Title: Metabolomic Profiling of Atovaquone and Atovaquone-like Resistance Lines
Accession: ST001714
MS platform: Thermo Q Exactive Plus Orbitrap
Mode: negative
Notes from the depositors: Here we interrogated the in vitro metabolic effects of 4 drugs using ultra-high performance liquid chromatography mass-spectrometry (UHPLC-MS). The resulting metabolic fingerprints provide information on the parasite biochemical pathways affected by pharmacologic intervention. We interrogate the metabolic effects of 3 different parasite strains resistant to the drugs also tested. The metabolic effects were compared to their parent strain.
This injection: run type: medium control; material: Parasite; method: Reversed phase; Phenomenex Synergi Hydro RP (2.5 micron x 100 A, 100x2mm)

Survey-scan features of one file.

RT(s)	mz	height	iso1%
159	220.072	1.1e5	-
161	278.043	3.4e5	-
161	130.114	3.1e5	-
161	132.045	1.7e5	-
161	146.058	1.6e5	-
161	354.178	1.5e5	-
161	179.723	1.5e5	-
161	723.288	1.2e5	-
161	130.129	1.2e5	-
161	132.040	1.1e5	-
161	217.991	1.0e5	-
161	150.056	9.1e4	-
161	196.061	9.0e4	-
161	580.161	1.7e5	-
161	313.104	8.0e4	-
162	216.043	1.7e5	-
162	131.046	1.2e5	-
162	132.015	8.7e4	-
162	400.099	8.5e4	-
163	180.091	3.6e5	-
163	276.054	5.1e5	10
163	130.103	2.9e5	-
163	336.089	1.7e5	-
163	272.114	1.3e5	-
164	238.025	1.3e5	-
164	789.233	1.3e5	-
165	145.062	4.3e5	-
165	536.198	1.6e5	30
165	114.934	5.2e5	-
165	319.984	2.0e5	-
165	552.157	1.7e5	28
166	400.111	2.7e5	18
166	538.141	9.4e4	30
166	415.146	8.2e4	-
167	191.073	1.1e5	-
167	102.056	3.4e5	-
167	357.068	2.4e5	-
167	288.076	1.1e5	-
167	300.126	8.5e4	-
167	344.073	8.1e4	-
168	285.107	4.5e5	-
168	504.120	1.0e5	-
169	168.028	5.0e5	-
169	130.944	4.3e5	-
169	204.004	1.1e5	-
170	294.093	1.5e5	-
170	307.088	1.0e5	-
170	130.102	9.6e4	-
170	321.104	2.1e5	-
170	146.027	1.2e5	-
172	271.948	3.0e5	5
172	345.029	1.8e5	11
172	309.031	9.8e4	-
172	217.003	6.0e5	-
172	223.020	4.7e5	-
172	236.015	2.3e5	-
172	156.991	1.7e5	-
172	456.085	1.5e5	-
172	251.989	1.3e5	-
172	315.120	1.3e5	17
172	268.100	1.1e5	-
172	154.012	9.0e4	-
173	169.048	1.3e5	-
173	295.116	1.5e5	-
173	146.027	1.5e5	-
174	96.970	4.5e5	-
174	127.001	1.1e5	-
175	323.047	5.6e5	12
175	514.064	8.7e4	-
175	250.031	4.4e5	8
175	232.975	1.6e5	-
175	234.976	1.3e5	-
175	305.023	8.5e4	-
176	229.052	1.2e5	-
176	331.995	1.1e5	-
176	132.045	9.2e4	-
176	359.045	3.0e5	-
177	492.082	2.1e5	-
178	436.988	8.0e4	-
179	146.027	4.6e5	-
179	114.934	4.3e5	-
179	146.032	2.8e5	-
179	317.084	1.7e5	15
179	146.078	8.7e4	-
180	146.028	6.1e5	6
180	146.023	2.3e5	-
180	478.099	1.9e5	16
180	146.068	1.4e5	-
180	349.019	1.1e5	-
180	146.020	9.4e4	-
180	146.095	8.2e4	-
180	347.018	9.3e4	-
182	132.923	1.9e5	-
182	528.079	1.2e5	-
182	147.043	5.2e5	-
182	279.083	4.4e5	14
182	506.097	4.0e5	-
182	100.934	3.4e5	-
182	331.055	2.7e5	15
182	515.045	1.5e5	17
